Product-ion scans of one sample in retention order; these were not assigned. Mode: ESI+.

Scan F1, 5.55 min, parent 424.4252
59.063  100
424.424  55
407.336  29
364.254  21
239.148  18
230.251  8
407.389  7
149.025  6
133.085  5
89.060  4

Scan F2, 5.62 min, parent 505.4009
505.401  100
59.063  48
408.337  3
408.358  2
470.297  1
444.978  1

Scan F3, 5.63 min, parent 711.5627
652.465  100
528.475  71
709.265  2

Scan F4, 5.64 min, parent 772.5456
772.547  100
712.542  28
184.074  14
653.462  5
652.477  3
711.533  2
711.567  1
713.435  1

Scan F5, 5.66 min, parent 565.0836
371.057  100
195.036  20
329.009  13
565.089  11
310.995  6
268.951  4
116.970  3
295.001  2

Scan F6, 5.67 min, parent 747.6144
689.560  100
184.073  53
729.586  6

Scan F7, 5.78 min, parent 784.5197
219.174  100
184.073  31
784.529  17
643.472  6
185.080  4
728.457  3

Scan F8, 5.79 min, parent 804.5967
220.178  100
219.174  93
184.073  79
221.180  41
787.533  30
222.183  7

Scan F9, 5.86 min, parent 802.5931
219.175  100
220.178  45
785.527  22
729.465  3

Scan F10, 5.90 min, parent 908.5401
627.537  100
908.551  85
629.536  66
631.533  56
863.640  40
630.546  34
845.629  21
845.597  17
538.514  17
341.303  17

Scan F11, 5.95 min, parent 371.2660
371.264  100
362.260  20
195.036  16
162.947  15
264.269  15
239.140  7
136.931  6
184.067  6
240.031  6
104.105  5

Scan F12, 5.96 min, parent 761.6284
703.573  100
184.073  25
761.623  11

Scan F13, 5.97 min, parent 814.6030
756.552  100
814.606  17
184.073  11

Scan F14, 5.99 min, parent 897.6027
703.573  100
897.598  18
184.073  17

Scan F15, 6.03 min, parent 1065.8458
703.576  100
725.555  72
1065.847  53
184.073  15
704.569  12
666.473  8
714.562  6
542.489  5
667.491  2
780.562  2

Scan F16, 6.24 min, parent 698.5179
681.471  100
119.086  17
547.400  4
413.327  3

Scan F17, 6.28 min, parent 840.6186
782.569  100
840.618  20
184.073  11

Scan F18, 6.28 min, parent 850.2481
850.250  100
371.101  36
355.072  33
815.221  25
445.112  21
429.093  15
341.018  9
281.048  9
815.200  8
359.040  5

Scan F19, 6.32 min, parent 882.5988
605.549  100
882.591  63
783.571  25
865.579  12
184.073  7
782.562  6
865.533  3
822.520  2
783.613  2

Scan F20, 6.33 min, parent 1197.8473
806.566  100
782.570  63
807.571  49
783.574  31
1197.838  14
184.072  11
808.577  7
804.537  5
805.547  5
828.549  4

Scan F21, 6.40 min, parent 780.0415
759.572  100
758.566  74
184.073  55
760.572  40
185.076  6

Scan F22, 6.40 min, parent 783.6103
184.073  100
185.076  39
781.053  12
125.000  6
86.098  3
497.343  2
496.337  2

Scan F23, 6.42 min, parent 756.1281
184.073  100
734.565  6
733.558  4
86.101  3
125.000  3
734.612  2

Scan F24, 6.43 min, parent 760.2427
184.073  100
185.076  22
125.000  4
186.077  3
86.098  2
757.136  2

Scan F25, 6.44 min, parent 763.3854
184.073  100
186.078  62
185.076  52
187.082  21
760.574  11
758.578  10
188.080  9
759.592  5
749.609  4

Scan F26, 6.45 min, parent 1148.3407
780.550  100
758.568  74
1148.341  40
721.482  10
184.073  7
759.569  7
781.558  5
597.484  4
782.568  3

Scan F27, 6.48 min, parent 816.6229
758.567  100
816.617  17
184.073  13

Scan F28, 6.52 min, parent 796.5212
184.073  100
580.535  70
737.446  43
784.578  16
579.532  12
785.586  11
779.559  10
794.021  5
758.559  4
786.587  4

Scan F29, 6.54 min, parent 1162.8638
758.566  100
759.568  52
808.583  36
784.583  32
782.565  29
809.583  20
783.570  17
785.584  15
184.073  12
760.572  4

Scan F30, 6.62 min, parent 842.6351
784.583  100
842.636  16
184.074  10

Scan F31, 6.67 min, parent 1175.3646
784.581  100
808.583  45
758.567  44
782.565  18
1175.359  17
785.588  15
766.570  12
184.073  11
806.568  11
759.575  9

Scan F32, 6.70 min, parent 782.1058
184.072  100
760.576  14
759.565  13
761.574  7
758.560  5
722.493  4
598.493  4
761.605  4
731.606  4
732.598  4

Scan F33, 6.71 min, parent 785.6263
184.073  100
185.076  41
783.063  14
125.000  6
86.097  3

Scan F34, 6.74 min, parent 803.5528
803.557  100
184.073  16
745.581  16
784.595  8
785.579  7
478.324  7
784.567  6
786.584  5
796.574  4
782.564  4

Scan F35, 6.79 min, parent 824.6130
766.572  100
824.607  82
184.073  19

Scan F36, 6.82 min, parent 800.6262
742.573  100
184.074  27
772.581  9
773.580  4
185.077  4
768.595  3
790.572  3
784.583  3
798.602  2

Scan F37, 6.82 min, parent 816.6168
758.564  100
184.074  31
757.511  13
633.526  2

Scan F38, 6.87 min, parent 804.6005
184.073  100
746.584  67
760.581  14
794.606  8
757.614  6
745.467  6
185.075  5
504.351  5
676.451  4
745.512  4

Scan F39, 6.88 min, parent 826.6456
768.585  100
826.638  24
184.073  12

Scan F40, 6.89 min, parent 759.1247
184.073  100
185.075  6
124.999  3

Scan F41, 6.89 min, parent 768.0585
184.073  100
760.580  70
758.567  51
761.588  21
734.558  8
185.075  7
627.535  4
578.523  3
757.639  3
125.000  3

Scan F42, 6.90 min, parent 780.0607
780.060  100
760.583  48
184.073  29
504.341  10
761.585  10
758.562  10
478.331  7
651.942  3
577.505  3
720.536  3

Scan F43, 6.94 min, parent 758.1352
184.073  100
125.000  3
739.616  2

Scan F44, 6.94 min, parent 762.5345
184.073  100
185.076  37
186.078  14
760.141  5
125.000  2
385.273  2

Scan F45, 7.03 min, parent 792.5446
651.532  100
184.073  44
786.596  6

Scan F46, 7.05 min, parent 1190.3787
786.599  100
808.577  92
810.596  62
1190.376  45
760.577  31
787.601  17
184.074  16
811.606  13
809.581  10
749.515  9

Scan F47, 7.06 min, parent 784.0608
184.074  100
762.592  5
761.582  4
765.634  3
185.076  3
763.598  2
125.000  2

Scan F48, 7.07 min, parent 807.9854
787.602  100
786.599  96
184.073  52
788.604  18
185.076  4

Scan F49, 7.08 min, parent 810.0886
184.073  100
808.581  4
786.598  3
787.601  3
750.512  2
807.994  2
125.000  2

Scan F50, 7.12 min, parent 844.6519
786.599  100
844.651  16
184.073  11

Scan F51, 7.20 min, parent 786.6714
184.073  100
784.074  21
125.000  8
524.370  7
184.962  6
86.098  4
603.531  3
502.327  2

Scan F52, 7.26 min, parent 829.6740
829.673  100
184.073  22
812.613  15
771.613  11
185.077  1
811.663  1
629.551  1
824.601  1
827.015  1
463.328  1

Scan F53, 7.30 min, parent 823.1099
184.073  100
814.622  83
813.620  66
812.615  43
815.626  42
816.627  13
811.601  12
185.076  11
810.601  11
786.606  7

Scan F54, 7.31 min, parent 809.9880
184.073  100
787.601  19
750.514  18
788.604  16
626.519  13
786.600  11
789.615  7
185.075  4
791.648  3
604.531  3

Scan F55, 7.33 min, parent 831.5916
831.592  100
773.613  16
184.073  16
812.610  9
786.600  8
528.342  8
506.360  5
185.078  3
648.508  2
791.500  2

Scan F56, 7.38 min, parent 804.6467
746.605  100
184.073  23
663.567  16
621.482  5
386.280  4
745.469  3

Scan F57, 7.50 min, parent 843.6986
785.650  100
184.074  15
843.699  14

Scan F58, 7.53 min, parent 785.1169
184.073  100
763.601  10
762.589  8
764.598  5
725.501  3
767.631  2
601.512  2

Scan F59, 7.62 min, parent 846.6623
788.614  100
846.656  26
184.073  12

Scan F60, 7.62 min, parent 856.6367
856.641  100
798.629  20
184.073  11
796.626  1
797.613  1
788.612  1
796.657  1
761.504  1

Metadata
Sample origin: Homo sapiens
Treatment: aromatase inhibitor therapy
Material: serum
Clinical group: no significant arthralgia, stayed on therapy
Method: positive mode
Time: 3 months
Data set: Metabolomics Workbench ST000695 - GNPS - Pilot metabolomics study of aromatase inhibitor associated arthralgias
